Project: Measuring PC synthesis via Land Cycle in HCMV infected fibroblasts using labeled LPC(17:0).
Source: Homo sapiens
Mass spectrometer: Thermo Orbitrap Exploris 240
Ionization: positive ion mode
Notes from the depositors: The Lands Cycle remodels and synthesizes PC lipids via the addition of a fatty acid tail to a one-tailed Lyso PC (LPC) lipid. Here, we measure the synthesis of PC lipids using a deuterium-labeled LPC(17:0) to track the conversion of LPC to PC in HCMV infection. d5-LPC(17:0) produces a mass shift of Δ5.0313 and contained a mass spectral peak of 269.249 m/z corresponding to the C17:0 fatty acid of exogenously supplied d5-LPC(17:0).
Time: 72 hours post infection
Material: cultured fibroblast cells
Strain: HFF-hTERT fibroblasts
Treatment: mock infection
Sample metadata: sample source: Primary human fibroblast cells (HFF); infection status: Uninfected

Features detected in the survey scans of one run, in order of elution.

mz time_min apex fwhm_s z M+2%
325.2738 6.18 9.5e4 7 - -
409.1621 6.18 6.5e4 43 - -
774.5644 6.19 2.4e5 17 - -
838.5441 6.19 9.5e4 4 1 -
678.4987 6.19 7.7e4 7 - -
661.5277 6.19 7.7e4 5 1 -
682.5262 6.19 6.3e4 7 - -
507.4237 6.19 5.7e4 9 - -
338.2842 6.19 4.8e4 16 - -
522.4423 6.19 4.7e4 19 - -
355.0699 6.20 1.3e5 9 - -
934.6404 6.20 1.1e5 5 1 -
708.5631 6.20 9.3e4 3 1 -
887.6930 6.20 8.8e4 3 1 -
492.4268 6.20 6.0e4 33 - -
582.5455 6.20 5.8e4 4 - -
484.4725 6.20 4.0e4 4 - -
1249.7384 6.21 1.4e5 4 1 29
1227.7574 6.22 1.7e5 4 1 31
711.5711 6.22 5.0e4 4 - -
532.4355 6.22 4.7e4 6 - -
1213.7150 6.24 4.1e4 4 - -
1169.7508 6.25 2.4e5 4 1 31
1191.7336 6.25 1.8e5 4 1 31
783.6273 6.25 8.2e4 6 - -
573.4914 6.25 6.3e4 13 - -
420.3190 6.26 3.1e5 21 - -
850.2511 6.26 1.4e5 4 1 82
664.4915 6.26 1.3e5 7 1 -
462.4152 6.26 9.7e4 4 - -
679.5985 6.26 9.6e4 6 1 -
689.4949 6.26 4.7e4 13 - -
757.4992 6.26 4.6e4 8 1 -
693.5222 6.26 4.2e4 15 - -
508.3690 6.27 1.0e5 13 - -
805.6139 6.27 8.0e4 12 - -
843.6671 6.27 7.0e4 4 1 -
831.4992 6.27 6.2e4 6 - -
226.2530 6.27 4.1e4 3 - -
442.3014 6.28 1.3e5 20 - -
549.4876 6.28 7.6e4 4 1 -
724.4891 6.28 6.5e4 11 1 -
721.5863 6.28 5.8e4 5 1 -
773.5314 6.28 4.5e4 7 - -
703.5108 6.29 3.4e5 15 - -
790.5592 6.29 1.4e5 11 1 -
1040.6724 6.29 8.9e4 4 1 25
767.5951 6.29 6.1e4 11 - -
817.4970 6.29 5.8e4 6 1 -
809.6425 6.29 5.3e4 7 1 -
843.5160 6.30 1.4e5 9 1 -
795.5151 6.30 1.0e5 9 1 -
1203.7335 6.30 6.8e4 5 1 -
1062.6553 6.30 4.9e4 4 - -
865.4967 6.30 4.7e4 9 - -
832.5037 6.30 4.5e4 6 - -
341.2686 6.31 2.1e5 14 1 -
838.5598 6.31 1.8e5 8 1 -
804.6112 6.31 1.2e5 8 - -
1181.7513 6.31 9.1e4 5 1 31
664.5357 6.31 8.7e4 3 1 -
814.5583 6.31 8.1e4 9 - -
802.5591 6.31 6.9e4 8 1 -
806.5005 6.31 6.4e4 8 1 -
743.5220 6.31 5.3e4 8 - -
421.3218 6.31 4.5e4 19 - -
295.1903 6.31 3.9e4 17 - -
721.6455 6.32 3.6e5 9 1 13
507.3656 6.32 3.0e5 14 - -
521.4395 6.32 2.5e5 18 - -
503.4138 6.32 2.4e5 14 1 -
761.5314 6.32 1.7e5 7 1 19
663.5439 6.32 8.6e4 6 - -
544.4572 6.32 6.8e4 17 - -
716.2294 6.32 6.1e4 4 1 -
862.6535 6.32 4.2e4 6 - -
783.5148 6.33 3.2e5 6 1 19
778.5595 6.33 2.8e5 5 1 14
800.5799 6.33 1.2e5 17 1 -
882.5190 6.33 9.1e4 6 - -
599.5035 6.33 7.3e4 6 - -
866.4998 6.33 4.3e4 6 - -
857.5151 6.34 4.1e5 5 1 23
575.5034 6.34 3.5e5 5 1 10
805.4967 6.34 1.2e5 6 - -
873.4830 6.34 5.0e4 7 1 -
893.5148 6.34 4.5e4 7 1 -
803.5230 6.34 4.4e4 6 - -
835.5332 6.35 2.0e5 5 1 23
714.5072 6.35 1.6e5 11 1 -
879.4968 6.35 1.4e5 6 1 -
888.5593 6.35 7.7e4 8 - -
857.5895 6.35 6.4e4 5 1 -
455.3134 6.35 6.0e4 16 - -
268.2999 6.35 5.7e4 12 - -
439.3547 6.35 5.5e4 4 - -
1251.7555 6.35 4.5e4 3 1 -
876.5591 6.36 2.2e5 6 1 -
881.5148 6.36 1.4e5 7 - -
788.5799 6.36 1.2e5 15 1 -
793.6113 6.36 1.1e5 14 1 -
799.6405 6.36 6.4e4 4 1 -
580.5344 6.36 5.7e4 6 - -
761.5887 6.36 5.1e4 17 - -
765.5129 6.36 5.0e4 6 - -
947.4854 6.36 4.7e4 4 - -
713.4930 6.36 4.7e4 8 - -
1072.6572 6.36 4.5e4 4 - -
1229.7725 6.36 4.3e4 3 - -
697.5253 6.37 3.3e5 6 1 -
695.5387 6.37 2.4e5 13 - -
536.2194 6.37 9.5e4 4 1 -
582.2072 6.37 8.2e4 4 - -
497.3817 6.37 6.9e4 57 - -
1090.6688 6.37 6.6e4 4 1 -
903.4974 6.37 5.8e4 7 - -
535.4551 6.37 4.8e4 7 - -
694.5225 6.37 4.1e4 3 - -
1114.6479 6.38 6.0e4 3 - -
237.0794 6.38 4.5e4 4 - -
780.5386 6.38 4.3e4 7 - -
252.2686 6.38 3.9e4 4 - -
395.3497 6.39 6.6e4 4 - -
1263.7554 6.39 6.2e4 3 - -
504.3124 6.39 4.2e4 11 - -
771.5145 6.40 1.5e5 6 1 -
572.4885 6.40 1.3e5 15 - -
712.4889 6.40 6.6e4 8 - -
749.5313 6.40 6.6e4 4 1 -
793.4973 6.40 5.4e4 3 - -
1241.7722 6.40 4.8e4 4 1 -
766.5592 6.41 9.8e4 6 1 -
534.4517 6.41 7.7e4 14 - -
1183.7670 6.41 5.3e4 4 - -
864.5589 6.42 1.9e5 6 1 -
869.5149 6.42 1.8e5 5 1 -
816.5748 6.42 1.4e5 7 1 -
821.5306 6.42 1.1e5 7 1 -
588.5088 6.42 7.6e4 8 - -
891.4981 6.42 7.4e4 5 - -
800.5482 6.42 4.4e4 22 - -
840.5586 6.43 2.3e5 6 1 21
845.5140 6.43 2.3e5 6 1 -
696.5413 6.43 1.3e5 13 - -
634.4804 6.43 6.5e4 10 - -
620.5099 6.43 5.1e4 3 - -
563.5034 6.45 2.2e5 6 1 -
867.4964 6.45 9.5e4 6 1 -
768.4771 6.45 5.6e4 6 - -
926.5746 6.45 5.4e4 5 - -
845.5913 6.45 4.5e4 6 - -
700.4889 6.46 1.8e5 8 1 -
823.5331 6.46 1.3e5 7 1 32
804.5743 6.46 8.6e4 6 - -
625.5192 6.46 8.0e4 7 1 -
674.4759 6.46 7.9e4 6 1 -
809.5308 6.46 6.5e4 10 1 -
902.5754 6.47 3.8e5 6 1 -
907.5310 6.47 2.3e5 6 1 28
828.5724 6.47 5.8e4 9 - -
682.5314 6.47 4.6e4 6 - -
433.3312 6.48 1.2e5 16 - -
885.5493 6.48 1.1e5 5 1 -
723.5388 6.48 9.3e4 7 1 -
752.5230 6.48 6.2e4 9 - -
550.2172 6.48 5.3e4 49 - -
738.5045 6.49 1.3e5 12 1 -
929.5122 6.49 9.4e4 6 1 -
421.3652 6.49 6.7e4 3 - -
797.5307 6.50 4.3e5 8 1 18
792.5752 6.50 4.1e5 8 1 15
339.2894 6.50 2.5e5 10 1 -
775.5471 6.50 2.5e5 6 1 12
819.5128 6.50 1.6e5 8 1 -
781.6110 6.50 1.1e5 11 1 -
734.4967 6.50 9.3e4 18 1 -
806.5541 6.50 6.6e4 14 - -
959.7506 6.50 6.0e4 4 - -
755.5953 6.50 5.8e4 6 - -
805.5791 6.50 5.3e4 6 - -
538.1627 6.50 4.8e4 21 - -
871.6035 6.51 1.1e5 7 1 -
769.6112 6.51 6.4e4 8 - -
610.4100 6.51 4.2e4 10 - -
699.5412 6.52 4.0e5 6 1 -
849.5490 6.52 3.0e5 6 1 28
893.5118 6.52 2.3e5 7 1 -
640.5876 6.52 1.3e5 5 1 -
594.5500 6.52 8.3e4 6 - -
1265.7706 6.52 7.3e4 5 - -
887.4995 6.52 6.7e4 8 - -
961.5005 6.52 5.6e4 6 - -
1043.7194 6.52 5.3e4 4 - -
955.4847 6.52 4.7e4 8 - -
212.2009 6.52 4.4e4 16 - -
488.3006 6.52 4.2e4 37 - -
1048.6752 6.53 4.4e5 4 1 21
366.3731 6.53 3.6e5 7 - -
662.4763 6.53 1.6e5 7 1 -
843.5964 6.53 5.9e4 4 - -
454.3736 6.53 5.4e4 6 - -
341.3050 6.53 4.9e4 9 - -
817.6792 6.53 3.9e4 3 - -
885.6465 6.54 2.3e5 4 1 20
917.5123 6.54 1.8e5 8 1 -
928.5900 6.54 8.4e4 4 1 -
767.5296 6.54 6.9e4 4 - -
1243.7890 6.54 5.5e4 4 - -
950.6688 6.54 5.1e4 8 - -
402.2083 6.54 4.7e4 14 - -
772.5855 6.54 4.0e4 6 - -
808.5128 6.54 4.0e4 5 - -
240.2686 6.55 4.4e5 4 1 -
884.6082 6.55 2.7e5 9 1 -
914.5753 6.55 1.6e5 5 1 -
802.5952 6.55 1.5e5 14 - -
684.4576 6.55 7.1e4 6 - -
503.3562 6.55 5.4e4 23 - -
750.5048 6.55 5.2e4 7 - -
911.4991 6.55 5.2e4 7 - -
814.5952 6.55 4.9e4 9 - -
732.5530 6.55 4.8e4 6 - -
613.5190 6.56 3.0e5 9 - -
873.5475 6.56 2.7e5 9 1 -
610.5769 6.56 2.1e5 4 1 -
895.6068 6.56 1.6e5 8 1 -
924.2698 6.56 1.4e5 4 1 86
900.5618 6.56 1.2e5 5 1 -
463.3779 6.56 1.1e5 4 - -
794.4925 6.56 1.0e5 11 1 -
490.2283 6.56 7.6e4 21 - -
922.5468 6.56 7.6e4 13 - -
238.2529 6.56 5.3e4 4 - -
680.5683 6.56 4.7e4 4 - -
711.5398 6.57 9.0e4 7 - -
757.5382 6.57 7.0e4 9 - -
546.3596 6.57 5.3e4 14 - -
915.7234 6.57 5.2e4 3 - -
719.5697 6.58 3.1e5 7 1 -
445.3675 6.58 7.6e4 4 - -
786.6004 6.58 6.6e4 14 - -
618.5500 6.58 4.8e4 7 - -
708.5478 6.59 1.4e5 11 - -
780.5746 6.59 7.1e4 6 - -
536.5034 6.59 7.1e4 4 - -
811.4822 6.59 6.0e4 11 - -
756.4795 6.59 4.4e4 12 - -
785.5301 6.60 1.1e5 6 1 -
818.5906 6.60 9.2e4 8 1 -
738.6244 6.60 8.5e4 6 - -
823.5461 6.60 7.3e4 8 1 -
835.5459 6.60 7.2e4 4 1 -
425.1741 6.60 6.7e4 21 - -
881.5126 6.61 3.2e5 6 1 -
606.5501 6.61 2.5e5 4 1 -
760.5129 6.61 1.4e5 21 1 -
830.5906 6.61 1.2e5 6 1 -
548.5034 6.61 1.2e5 4 - -
803.5979 6.61 1.1e5 11 - -
626.2344 6.61 7.6e4 32 - -
484.3843 6.61 7.4e4 20 - -
820.5699 6.61 7.1e4 8 - -
396.3323 6.61 5.4e4 10 - -
968.4880 6.61 5.3e4 4 - -
815.5973 6.61 4.0e4 5 - -
888.5626 6.62 4.1e5 4 1 -
859.6058 6.62 2.0e5 5 1 -
973.5002 6.62 2.0e5 4 - -
962.6691 6.62 1.8e5 4 1 -
582.5503 6.62 1.8e5 5 1 -
842.5817 6.62 1.3e5 6 1 -
899.4989 6.62 1.0e5 5 1 -
938.6699 6.62 9.5e4 4 1 -
875.4989 6.62 7.4e4 5 - -
382.1709 6.62 5.2e4 62 - -
1035.4712 6.62 5.1e4 3 - -
990.4905 6.62 5.0e4 3 - -
529.4090 6.62 3.9e4 9 - -
469.3651 6.63 7.5e4 4 - -
779.5408 6.63 5.5e4 9 - -
753.5470 6.64 3.2e5 18 - -
916.5907 6.64 2.2e5 6 1 -
710.4734 6.64 1.8e5 8 1 -
921.5460 6.64 1.4e5 7 - -
967.4842 6.64 9.3e4 6 - -
562.5197 6.64 6.9e4 3 - -
358.3681 6.64 5.4e4 62 - -
424.2177 6.64 4.7e4 17 - -
921.6227 6.64 4.5e4 3 - -
732.4552 6.66 8.2e4 6 - -
469.2195 6.66 7.4e4 18 - -
521.3664 6.66 5.4e4 15 - -
906.2592 6.66 5.1e4 31 - -
225.1962 6.66 5.1e4 8 - -
528.4080 6.67 1.2e5 31 - -
776.5287 6.67 1.1e5 13 - -
760.5748 6.67 1.1e5 8 - -
765.5451 6.67 9.5e4 16 - -
636.5926 6.67 9.0e4 5 - -
715.5072 6.67 7.9e4 5 - -
492.4258 6.67 7.1e4 3 - -
792.4765 6.67 7.0e4 9 - -
470.3689 6.67 5.2e4 5 - -
712.4918 6.67 4.2e4 5 - -
266.2842 6.68 2.6e5 4 1 -
512.5036 6.68 2.2e5 6 1 -
738.5506 6.68 8.9e4 4 - -
782.4941 6.68 8.7e4 12 - -
251.1642 6.68 7.1e4 18 - -
448.3504 6.68 6.0e4 9 - -
503.1077 6.68 4.8e4 8 - -
676.5276 6.69 7.9e4 14 - -
342.9973 6.70 1.1e5 4 - -
274.2740 6.70 9.0e4 9 - -
864.6407 6.70 7.6e4 5 - -
806.5909 6.70 7.6e4 5 - -
811.5463 6.70 5.8e4 4 - -
440.3582 6.70 5.2e4 20 - -
748.5125 6.71 4.0e5 14 1 -
750.5635 6.71 1.8e5 4 - -
770.4945 6.71 1.6e5 12 1 -
225.0429 6.71 1.4e5 4 - -
886.6237 6.71 1.2e5 4 - -
975.5177 6.71 1.1e5 4 - -
433.0832 6.71 1.0e5 4 - -
492.4248 6.71 9.1e4 4 - -
700.2534 6.71 8.9e4 11 - -
324.9864 6.71 8.9e4 6 - -
371.0648 6.71 8.5e4 4 - -
964.6838 6.71 7.0e4 9 - -
447.0990 6.71 6.3e4 4 - -
503.3561 6.71 4.7e4 4 - -
281.0512 6.71 4.4e4 4 - -
405.2102 6.71 4.0e4 21 - -
863.5643 6.72 4.3e5 10 1 23
373.0441 6.72 3.8e5 4 1 -
907.5281 6.72 3.6e5 4 1 -
226.2529 6.72 3.2e5 4 - -
638.6559 6.72 2.5e5 5 1 -
401.0755 6.72 2.1e5 3 1 -
357.0127 6.72 1.9e5 4 1 -
489.1460 6.72 1.7e5 3 - -
466.1406 6.72 1.7e5 4 - -
820.5081 6.72 1.6e5 13 1 -
696.5466 6.72 9.1e4 6 - -
278.2453 6.72 7.9e4 5 - -
901.5118 6.72 6.1e4 4 - -
227.0221 6.72 6.0e4 3 - -
1057.7359 6.73 1.5e5 4 - -
528.4986 6.73 5.0e4 4 - -
737.5533 6.73 4.7e4 5 - -
721.5846 6.74 1.9e5 6 1 -
548.4671 6.74 1.6e5 10 - -
1235.7989 6.74 1.2e5 4 - -
933.5440 6.74 1.1e5 8 - -
590.4810 6.74 1.0e5 3 - -
522.5972 6.74 8.7e4 4 - -
738.5795 6.74 8.6e4 4 - -
722.4668 6.74 8.3e4 5 - -
897.6224 6.74 8.1e4 3 - -
1106.6991 6.74 7.7e4 4 - -
553.3896 6.75 4.0e5 4 1 -
618.5125 6.75 2.0e5 3 - -
299.0618 6.75 8.8e4 13 - -
790.5952 6.75 7.2e4 7 - -
575.4453 6.75 5.4e4 3 - -
775.5273 6.76 3.0e5 14 - -
928.5902 6.76 2.0e5 5 1 -
698.4731 6.76 1.4e5 9 1 -
422.2174 6.76 1.0e5 23 - -
489.4153 6.76 9.5e4 21 - -
448.2693 6.76 9.2e4 20 - -
931.5275 6.77 2.9e5 4 1 -
551.3707 6.77 2.4e5 8 - -
804.5544 6.77 1.8e5 6 1 -
681.5223 6.77 1.3e5 5 - -
427.1727 6.77 1.2e5 31 - -
638.4988 6.77 1.0e5 6 - -
808.5080 6.78 2.7e5 10 - -
813.5389 6.78 2.4e5 9 - -
664.5273 6.78 2.3e5 6 1 -
787.5266 6.78 1.9e5 9 - -
1074.6922 6.78 1.7e5 5 1 -
513.4149 6.78 1.4e5 9 - -
1236.8033 6.78 1.2e5 4 - -
855.5150 6.78 1.1e5 4 - -
721.4604 6.78 1.1e5 5 - -
825.5417 6.78 1.0e5 4 - -
464.2641 6.78 1.0e5 28 - -
797.5095 6.78 8.9e4 10 - -
531.4609 6.78 8.2e4 3 - -
824.5299 6.78 7.7e4 4 - -
877.6448 6.78 6.0e4 4 - -
793.5420 6.79 4.3e5 5 1 -
792.5545 6.79 3.3e5 9 - -
738.5068 6.79 3.1e5 8 - -
774.5281 6.79 2.8e5 14 - -
729.5711 6.79 2.7e5 4 - -
1052.7095 6.79 2.5e5 4 1 -
557.4524 6.79 1.5e5 10 - -
